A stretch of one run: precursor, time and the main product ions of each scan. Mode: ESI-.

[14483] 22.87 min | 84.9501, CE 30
{"mzs": [84.950, 68.955], "intensities": [1000, 36]}

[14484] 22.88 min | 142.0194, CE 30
{"mzs": [142.023, 60.016, 59.013, 60.917, 104.877, 78.068, 57.031], "intensities": [1000, 779, 576, 269, 265, 262, 256]}

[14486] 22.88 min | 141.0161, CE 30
{"mzs": [59.013, 141.020, 131.694, 107.277, 72.720, 77.509, 104.758], "intensities": [1000, 397, 209, 189, 156, 151, 147]}

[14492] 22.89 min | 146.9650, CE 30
{"mzs": [61.987, 59.110, 79.276, 55.585, 72.214, 83.505, 103.645, 117.391, 130.195, 83.664, 120.714, 65.432, 74.597, 66.552], "intensities": [1000, 81, 73, 71, 71, 70, 69, 69, 67, 66, 66, 64, 62, 58]}

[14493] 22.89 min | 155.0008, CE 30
{"mzs": [59.013], "intensities": [1000]}

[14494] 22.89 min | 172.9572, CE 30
{"mzs": [154.947, 172.957], "intensities": [1000, 136]}

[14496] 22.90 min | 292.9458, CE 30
{"mzs": [274.881, 232.924], "intensities": [1000, 163]}

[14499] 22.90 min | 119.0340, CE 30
{"mzs": [61.987, 69.887, 73.891, 63.033, 53.895], "intensities": [1000, 885, 850, 837, 808]}

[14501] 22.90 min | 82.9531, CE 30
{"mzs": [82.953, 66.958], "intensities": [1000, 38]}

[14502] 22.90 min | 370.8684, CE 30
{"mzs": [370.869, 352.858, 292.891, 274.880], "intensities": [1000, 266, 19, 18]}

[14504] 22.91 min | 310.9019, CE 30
{"mzs": [274.881, 292.891], "intensities": [1000, 565]}

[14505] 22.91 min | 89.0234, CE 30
{"mzs": [89.023, 71.013, 62.003, 51.044, 69.989, 63.008], "intensities": [1000, 21, 15, 12, 12, 10]}

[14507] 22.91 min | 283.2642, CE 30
{"mzs": [283.264, 283.111], "intensities": [1000, 11]}

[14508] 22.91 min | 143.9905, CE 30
{"mzs": [61.987, 67.303, 95.687, 134.411, 62.274, 96.628, 64.302, 74.384, 79.632, 60.061, 72.835], "intensities": [1000, 311, 248, 246, 241, 238, 222, 217, 210, 199, 195]}

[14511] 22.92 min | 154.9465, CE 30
{"mzs": [59.013, 154.947], "intensities": [1000, 267]}

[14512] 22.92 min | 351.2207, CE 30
{"mzs": [255.233, 274.881, 292.892, 332.845, 269.248, 314.873, 269.212], "intensities": [1000, 155, 119, 94, 65, 54, 49]}

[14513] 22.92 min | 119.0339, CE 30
{"mzs": [79.956, 67.929, 94.029, 51.032], "intensities": [1000, 547, 540, 527]}

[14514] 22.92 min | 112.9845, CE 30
{"mzs": [68.995, 112.984], "intensities": [1000, 68]}

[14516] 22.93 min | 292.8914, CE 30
{"mzs": [274.881, 292.891, 232.924], "intensities": [1000, 225, 171]}

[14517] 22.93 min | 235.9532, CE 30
{"mzs": [61.987, 217.909, 59.013], "intensities": [1000, 152, 92]}

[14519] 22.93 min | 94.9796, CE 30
{"mzs": [76.969, 94.980], "intensities": [1000, 456]}

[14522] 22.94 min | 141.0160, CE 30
{"mzs": [59.013, 141.020, 51.015, 75.081, 113.104], "intensities": [1000, 390, 225, 214, 213]}

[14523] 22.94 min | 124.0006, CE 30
{"mzs": [79.956, 72.087], "intensities": [1000, 181]}

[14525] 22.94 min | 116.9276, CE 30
{"mzs": [116.927, 99.925, 73.028], "intensities": [1000, 111, 7]}

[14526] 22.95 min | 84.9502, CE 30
{"mzs": [84.950, 68.955], "intensities": [1000, 36]}

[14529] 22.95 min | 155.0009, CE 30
{"mzs": [59.013], "intensities": [1000]}

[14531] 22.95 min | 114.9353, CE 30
{"mzs": [114.935, 97.930, 71.049], "intensities": [1000, 16, 7]}

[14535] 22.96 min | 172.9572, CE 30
{"mzs": [154.947, 172.957], "intensities": [1000, 136]}

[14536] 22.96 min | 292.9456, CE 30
{"mzs": [274.881, 232.924], "intensities": [1000, 174]}

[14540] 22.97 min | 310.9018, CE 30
{"mzs": [274.881, 292.891], "intensities": [1000, 581]}

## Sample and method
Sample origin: Mus musculus
Instrument: Thermo Q Exactive HF-X Orbitrap
Study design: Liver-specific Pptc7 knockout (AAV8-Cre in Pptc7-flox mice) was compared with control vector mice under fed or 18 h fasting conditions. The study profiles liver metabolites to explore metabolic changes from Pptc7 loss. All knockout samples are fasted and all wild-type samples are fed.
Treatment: fasting 18 h
Genotype: hepatic Pptc7 knockout
Material: Liver
Extract: acetonitrile/methanol/water 4/4/2
Method: HILIC negative mode
Data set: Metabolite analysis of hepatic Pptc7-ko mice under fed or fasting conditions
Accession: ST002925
